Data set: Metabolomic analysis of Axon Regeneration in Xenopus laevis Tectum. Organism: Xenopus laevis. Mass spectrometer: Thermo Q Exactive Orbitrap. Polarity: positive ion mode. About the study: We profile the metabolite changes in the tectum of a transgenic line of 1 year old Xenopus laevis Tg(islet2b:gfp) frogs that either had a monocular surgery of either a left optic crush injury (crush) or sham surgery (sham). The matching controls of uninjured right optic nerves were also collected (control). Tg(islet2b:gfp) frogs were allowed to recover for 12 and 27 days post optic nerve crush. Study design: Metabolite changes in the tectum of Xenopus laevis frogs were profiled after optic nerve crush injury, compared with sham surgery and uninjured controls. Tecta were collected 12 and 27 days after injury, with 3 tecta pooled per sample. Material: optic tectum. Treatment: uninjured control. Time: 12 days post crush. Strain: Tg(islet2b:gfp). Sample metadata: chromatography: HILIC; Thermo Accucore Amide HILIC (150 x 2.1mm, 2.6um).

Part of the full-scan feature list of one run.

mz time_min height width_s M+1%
532.3830 14.21 1.6e5 5 36
146.9800 14.21 1.5e5 6 -
336.2735 14.21 1.5e5 4 -
553.3122 14.21 1.5e5 4 33
620.4353 14.21 1.5e5 4 44
537.3385 14.21 1.5e5 4 22
389.1767 14.21 1.5e5 5 29
437.2347 14.21 1.4e5 4 -
308.2423 14.21 1.4e5 4 23
432.2793 14.21 1.4e5 4 17
330.3146 14.21 1.4e5 5 21
388.2530 14.21 1.4e5 4 24
581.3646 14.21 1.4e5 5 27
541.2608 14.21 1.4e5 4 13
150.1275 14.21 1.3e5 4 -
118.0863 14.21 1.3e5 4 -
250.2006 14.21 1.3e5 4 -
160.1329 14.21 1.2e5 4 -
449.2862 14.21 1.2e5 4 -
256.1747 14.21 1.2e5 4 -
114.1278 14.21 1.2e5 4 -
328.2321 14.21 1.2e5 4 -
127.1229 14.21 1.2e5 4 -
100.1123 14.21 1.2e5 4 -
371.0913 14.21 1.2e5 6 -
280.2992 14.21 1.1e5 4 -
226.9509 14.21 1.1e5 5 -
708.4873 14.21 1.1e5 4 40
277.1041 14.21 1.1e5 4 -
685.3906 14.21 1.1e5 5 51
318.2783 14.21 1.0e5 4 28
202.1797 14.21 1.0e5 4 -
481.2608 14.21 9.8e4 6 25
81.0452 14.21 9.7e4 4 -
97.0763 14.21 9.5e4 4 -
270.2784 14.21 9.5e4 5 29
625.3907 14.21 9.4e4 4 60
488.3569 14.21 9.3e4 4 27
509.2860 14.21 9.2e4 4 35
476.3054 14.21 9.1e4 4 -
585.2870 14.21 9.1e4 5 -
350.1659 14.21 9.1e4 8 -
173.0781 14.21 8.9e4 4 -
302.2835 14.21 8.8e4 5 -
122.0964 14.21 8.7e4 4 -
348.3251 14.21 8.7e4 5 -
222.1694 14.21 8.6e4 4 -
314.3044 14.21 8.5e4 5 -
318.2914 14.21 8.4e4 4 -
104.1072 14.27 1.2e6 6 -
104.1092 14.39 2.8e5 6 -
256.2992 14.42 1.2e6 4 19
353.1444 14.42 1.2e6 4 27
300.3253 14.42 1.1e6 4 19
261.1302 14.42 9.5e5 4 9
409.1824 14.42 9.5e5 4 18
217.1042 14.42 9.2e5 4 4
324.1503 14.42 9.0e5 4 28
453.2085 14.42 8.9e5 4 22
125.1073 14.42 8.7e5 5 5
95.0607 14.42 8.7e5 4 -
116.1071 14.42 8.4e5 4 9
365.1563 14.42 8.4e5 4 16
155.1442 14.42 8.3e5 5 2
360.3615 14.42 8.2e5 4 33
349.1824 14.42 8.1e5 4 15
313.1976 14.42 7.6e5 4 17
144.9819 14.42 7.2e5 5 4
277.1134 14.42 6.6e5 4 17
296.2940 14.42 6.5e5 4 15
497.2346 14.42 6.1e5 4 27
597.3384 14.42 6.1e5 4 25
393.2084 14.42 5.8e5 4 14
139.1227 14.42 5.4e5 4 4
641.3646 14.42 5.4e5 4 45
346.3095 14.42 5.3e5 4 22
87.0921 14.42 5.3e5 4 -
130.1589 14.42 5.1e5 4 4
100.1123 14.42 5.1e5 4 -
321.1302 14.42 4.8e5 4 21
153.1383 14.42 4.6e5 4 -
541.2608 14.42 4.5e5 4 32
493.3124 14.42 4.5e5 4 25
553.3124 14.42 4.5e5 4 32
196.2056 14.42 4.4e5 4 10
331.2082 14.42 4.2e5 4 12
337.1455 14.42 4.1e5 4 24
97.0763 14.42 3.9e5 4 -
537.3385 14.42 3.9e5 4 31
119.1179 14.42 3.9e5 5 -
437.2347 14.42 3.9e5 4 21
532.3830 14.42 3.7e5 4 30
342.3358 14.42 3.7e5 4 24
585.2869 14.42 3.6e5 4 15
344.2270 14.42 3.6e5 4 18
576.4093 14.42 3.5e5 4 27
121.0162 14.42 3.5e5 3 -
388.2530 14.42 3.5e5 4 6
312.2888 14.42 3.5e5 4 13
620.4352 14.42 3.4e5 4 45
581.3648 14.42 3.4e5 4 17
481.2607 14.42 3.3e5 4 29
685.3908 14.42 3.3e5 4 61
625.3908 14.42 3.1e5 4 32
432.2792 14.42 3.0e5 4 -
81.0452 14.42 3.0e5 4 -
255.1560 14.42 3.0e5 4 -
300.2009 14.42 2.9e5 5 24
226.9509 14.42 2.9e5 4 -
729.4169 14.42 2.9e5 4 46
330.3146 14.42 2.9e5 4 31
509.2863 14.42 2.9e5 5 30
141.1383 14.42 2.8e5 4 -
664.4614 14.42 2.8e5 4 41
277.1042 14.42 2.7e5 4 -
150.1275 14.42 2.7e5 5 -
308.2423 14.42 2.6e5 4 4
182.1900 14.42 2.6e5 4 5
449.2861 14.42 2.6e5 5 -
279.0833 14.42 2.6e5 5 17
122.0964 14.42 2.5e5 4 -
476.3054 14.42 2.5e5 4 -
318.2783 14.42 2.5e5 4 22
215.1249 14.42 2.5e5 4 15
280.2992 14.42 2.4e5 4 23
708.4876 14.42 2.4e5 4 20
108.0809 14.42 2.4e5 4 -
488.3568 14.42 2.4e5 4 9
371.0913 14.42 2.4e5 4 24
160.1329 14.42 2.3e5 5 -
240.1799 14.42 2.3e5 4 -
270.2784 14.42 2.3e5 4 7
520.3316 14.42 2.3e5 5 -
202.1797 14.42 2.2e5 4 -
114.1278 14.42 2.2e5 5 -
123.0791 14.42 2.2e5 4 -
336.2735 14.42 2.2e5 5 21
389.1767 14.42 2.1e5 4 31
205.1906 14.42 2.1e5 5 -
525.2870 14.42 2.0e5 4 21
136.1119 14.42 2.0e5 5 -
193.1332 14.42 2.0e5 5 9
101.1076 14.42 2.0e5 4 -
81.9883 14.42 2.0e5 4 -
302.2835 14.42 2.0e5 4 -
629.3130 14.42 1.9e5 4 -
148.1329 14.42 1.8e5 4 -
256.1748 14.42 1.8e5 4 -
188.1641 14.42 1.8e5 5 -
129.1385 14.42 1.8e5 4 -
348.3252 14.42 1.8e5 4 10
127.1229 14.42 1.7e5 5 -
94.0655 14.42 1.7e5 4 -
233.2007 14.42 1.7e5 4 -
391.1925 14.42 1.7e5 4 7
296.2425 14.42 1.6e5 4 8
193.1809 14.42 1.6e5 5 -
233.0781 14.42 1.6e5 4 -
773.4433 14.42 1.6e5 4 46
673.3392 14.42 1.6e5 4 -
374.3409 14.42 1.6e5 4 -
387.0860 14.42 1.6e5 4 35
328.2321 14.42 1.6e5 5 -
268.2112 14.42 1.5e5 4 -
115.1230 14.42 1.5e5 4 -
669.4166 14.42 1.5e5 5 46
318.2913 14.42 1.5e5 5 -
158.1536 14.42 1.5e5 4 -
254.2835 14.42 1.5e5 5 -
116.1434 14.42 1.4e5 4 -
407.1668 14.42 1.4e5 5 -
126.1276 14.42 1.4e5 4 -
451.1931 14.42 1.4e5 5 -
713.4430 14.42 1.4e5 5 -
569.3132 14.42 1.4e5 5 -
437.1771 14.42 1.4e5 6 -
174.1485 14.42 1.3e5 5 -
314.3045 14.42 1.3e5 6 -
169.1696 14.42 1.3e5 5 -
294.2785 14.42 1.3e5 5 -
326.3772 14.42 1.2e5 5 -
228.2681 14.42 1.2e5 5 -
221.1855 14.42 1.2e5 5 -
333.1510 14.42 1.2e5 5 -
495.2193 14.42 1.2e5 5 -
270.3148 14.42 1.2e5 4 -
564.3576 14.42 1.2e5 4 -
363.1405 14.42 1.2e5 5 -
372.2581 14.42 1.2e5 6 -
108.0577 14.42 1.2e5 4 -
242.2835 14.42 1.2e5 5 -
479.0944 14.42 1.2e5 5 -
155.1539 14.42 1.1e5 5 -
342.1010 14.42 1.1e5 5 -
303.1406 14.42 1.1e5 4 -
148.9931 14.42 1.1e5 8 -
162.1274 14.42 1.1e5 6 -
120.0808 14.42 1.1e5 5 -
425.2862 14.42 1.1e5 5 -
172.1692 14.42 1.1e5 4 -
251.1847 14.42 1.1e5 5 -
340.3201 14.42 1.0e5 5 -
128.1433 14.42 1.0e5 5 -
272.2940 14.42 1.0e5 5 -
472.3619 14.42 1.0e5 4 -
481.2034 14.42 1.0e5 5 -
222.1695 14.42 1.0e5 4 -
114.0662 14.42 1.0e5 4 -
106.0653 14.42 1.0e5 4 -
242.9249 14.42 1.0e5 6 -
516.3883 14.42 9.9e4 4 -
444.3307 14.42 9.9e4 5 -
289.1250 14.42 9.8e4 6 -
525.2297 14.42 9.8e4 4 -
320.2940 14.42 9.7e4 7 -
752.5143 14.42 9.7e4 4 22
158.9637 14.42 9.6e4 6 -
405.0522 14.42 9.6e4 5 -
271.1508 14.42 9.5e4 4 -
186.1850 14.42 9.5e4 5 -
587.2736 14.42 9.4e4 5 -
106.0864 14.42 9.4e4 5 -
405.2601 14.42 9.2e4 4 -
539.2451 14.42 9.1e4 4 -
350.1659 14.42 8.9e4 4 -
347.1667 14.42 8.8e4 4 -
389.2499 14.42 8.8e4 5 -
169.1332 14.42 8.8e4 4 -
362.9252 14.42 8.6e4 5 -
200.2005 14.42 8.6e4 5 -
135.0148 14.42 8.4e4 7 -
368.3514 14.42 8.4e4 4 -
495.0894 14.42 8.4e4 4 41
130.1225 14.42 8.4e4 7 -
243.1828 14.42 8.3e4 4 -
83.0608 14.51 8.4e4 5 -
203.1749 14.62 1.0e6 4 9
298.3096 14.62 9.7e5 4 22
105.0424 14.62 9.1e5 6 -
273.1664 14.62 8.6e5 4 11
132.1017 14.62 7.9e5 4 6
111.0917 14.62 7.6e5 4 6
282.3147 14.62 6.5e5 4 23
118.1226 14.62 6.3e5 4 7
304.2989 14.62 6.1e5 4 21
324.1502 14.62 5.9e5 4 20
144.9818 14.62 5.2e5 4 4
263.0881 14.62 5.0e5 4 19
217.1041 14.62 4.8e5 4 9
125.1072 14.62 4.8e5 4 8
167.1539 14.62 4.4e5 4 12
155.1441 14.62 4.3e5 4 6
353.1442 14.62 4.2e5 4 34
305.1562 14.62 4.2e5 4 14
256.2991 14.62 4.0e5 4 23
300.3252 14.62 4.0e5 4 23
360.3613 14.62 3.6e5 4 25
116.1070 14.62 3.6e5 4 6
261.1301 14.62 3.6e5 4 12
313.1975 14.62 3.5e5 4 15
409.1822 14.62 3.1e5 4 17
365.1562 14.62 2.9e5 4 21
139.1227 14.62 2.9e5 4 9
453.2083 14.62 2.6e5 4 20
349.1822 14.62 2.6e5 4 15
277.1133 14.62 2.4e5 4 20
296.2939 14.62 2.3e5 4 18
215.1249 14.62 2.2e5 4 -
130.1588 14.62 2.1e5 4 11
321.1301 14.62 2.1e5 4 24
153.1383 14.62 2.1e5 4 -
393.2082 14.62 2.1e5 4 14
196.2055 14.62 2.0e5 4 16
497.2344 14.62 2.0e5 4 27
205.1905 14.62 2.0e5 4 10
79.9902 14.62 2.0e5 4 -
119.1179 14.62 2.0e5 4 -
576.4089 14.62 2.0e5 4 21
337.1453 14.62 1.9e5 4 17
118.0862 14.62 1.8e5 4 -
346.3094 14.62 1.8e5 4 18
344.2269 14.62 1.8e5 4 -
597.3382 14.62 1.7e5 4 38
641.3643 14.62 1.7e5 4 31
141.1383 14.62 1.7e5 4 -
331.2080 14.62 1.7e5 4 18
620.4351 14.62 1.6e5 4 37
532.3829 14.62 1.5e5 4 32
342.3356 14.62 1.5e5 4 19
193.1331 14.62 1.5e5 4 -
300.2008 14.62 1.5e5 4 -
553.3121 14.62 1.5e5 4 29
240.1798 14.62 1.5e5 4 -
388.2529 14.62 1.5e5 4 22
493.3121 14.62 1.5e5 4 29
277.1040 14.62 1.4e5 4 -
308.2421 14.62 1.4e5 4 13
150.1274 14.62 1.4e5 4 -
432.2791 14.62 1.4e5 4 22
389.1765 14.62 1.4e5 4 24
255.1559 14.62 1.3e5 4 -
541.2604 14.62 1.3e5 4 26
182.1899 14.62 1.3e5 4 11
391.1922 14.62 1.2e5 4 -
437.2344 14.62 1.2e5 4 -
147.1205 14.62 1.2e5 4 -
312.2888 14.62 1.2e5 4 16
371.0912 14.62 1.2e5 4 24
330.3145 14.62 1.2e5 4 -
296.2423 14.62 1.2e5 4 18
537.3381 14.62 1.2e5 4 35
256.1746 14.62 1.1e5 4 -
685.3905 14.62 1.1e5 4 45
585.2866 14.62 1.1e5 4 26
664.4610 14.62 1.1e5 4 46
127.1228 14.62 1.1e5 4 -
336.2733 14.62 1.1e5 4 -
226.9508 14.62 1.1e5 4 -
160.1329 14.62 1.0e5 4 -
270.2783 14.62 1.0e5 4 -
129.1384 14.62 9.7e4 4 -
476.3051 14.62 9.7e4 4 -
114.1277 14.62 9.6e4 4 -
202.1796 14.62 9.6e4 4 -
122.0964 14.62 9.5e4 4 -
318.2782 14.62 9.5e4 4 22
708.4872 14.62 9.4e4 4 42
233.0779 14.62 9.3e4 4 -
488.3566 14.62 9.3e4 4 24
581.3643 14.62 9.2e4 4 -
481.2607 14.62 8.9e4 4 -
222.1694 14.62 8.8e4 4 -
729.4166 14.62 8.7e4 4 33
193.1809 14.62 8.6e4 4 -
173.0781 14.62 8.5e4 4 -
250.2006 14.62 8.4e4 4 -
280.2991 14.62 8.4e4 4 -
158.1536 14.62 8.3e4 4 -
113.1073 14.67 8.6e5 3 -
88.1124 14.67 5.1e5 3 6
146.9799 14.69 1.6e5 4 -
132.1017 14.76 1.2e6 4 5
102.1280 14.76 1.1e6 3 6
118.1227 14.76 1.0e6 4 8
304.2990 14.76 1.0e6 3 19
282.3148 14.76 1.0e6 3 22
324.1503 14.76 8.2e5 3 21
263.0882 14.76 8.2e5 3 19
353.1444 14.76 8.0e5 3 22
305.1562 14.76 7.8e5 3 15
167.1539 14.76 7.6e5 4 9
217.1042 14.76 7.3e5 4 6
261.1302 14.76 7.3e5 3 9
256.2992 14.76 6.9e5 3 23
125.1072 14.76 6.8e5 4 6
116.1070 14.76 6.3e5 4 10
300.3253 14.76 6.1e5 3 22
75.1003 14.76 5.7e5 3 -
155.1442 14.76 5.7e5 4 -
360.3614 14.76 5.3e5 3 28
409.1823 14.76 5.2e5 3 21
97.0763 14.76 5.0e5 3 -
365.1563 14.76 4.9e5 3 18
144.9818 14.76 4.9e5 4 -
313.1976 14.76 4.8e5 4 17
349.1823 14.76 4.3e5 3 18
453.2084 14.76 4.3e5 3 22
103.0950 14.76 4.0e5 3 7
95.0607 14.76 4.0e5 3 -
139.1227 14.76 3.9e5 4 8
393.2083 14.76 3.7e5 3 12
296.2941 14.76 3.6e5 3 19
130.1589 14.76 3.5e5 4 10
277.1134 14.76 3.4e5 3 23
321.1302 14.76 3.3e5 3 23
497.2345 14.76 3.3e5 3 24
153.1383 14.76 3.3e5 4 -
344.2269 14.76 3.0e5 3 -
346.3095 14.76 3.0e5 4 9
597.3384 14.76 3.0e5 3 31
100.1123 14.76 3.0e5 3 -
119.1179 14.76 2.8e5 4 -
553.3123 14.76 2.8e5 3 23
196.2055 14.76 2.6e5 4 12
331.2081 14.76 2.5e5 3 19
576.4091 14.76 2.5e5 3 36
388.2529 14.76 2.5e5 3 11
146.9800 14.76 2.5e5 4 -
337.1454 14.76 2.4e5 3 -
641.3645 14.76 2.4e5 3 34
493.3122 14.76 2.4e5 3 27
150.1274 14.76 2.3e5 4 -
342.3357 14.76 2.3e5 3 27
300.2009 14.76 2.3e5 4 14
541.2607 14.76 2.3e5 3 31
205.1906 14.76 2.2e5 4 -
620.4350 14.76 2.2e5 3 43
141.1383 14.76 2.2e5 4 11
532.3829 14.76 2.1e5 3 26
123.0790 14.76 2.1e5 3 -
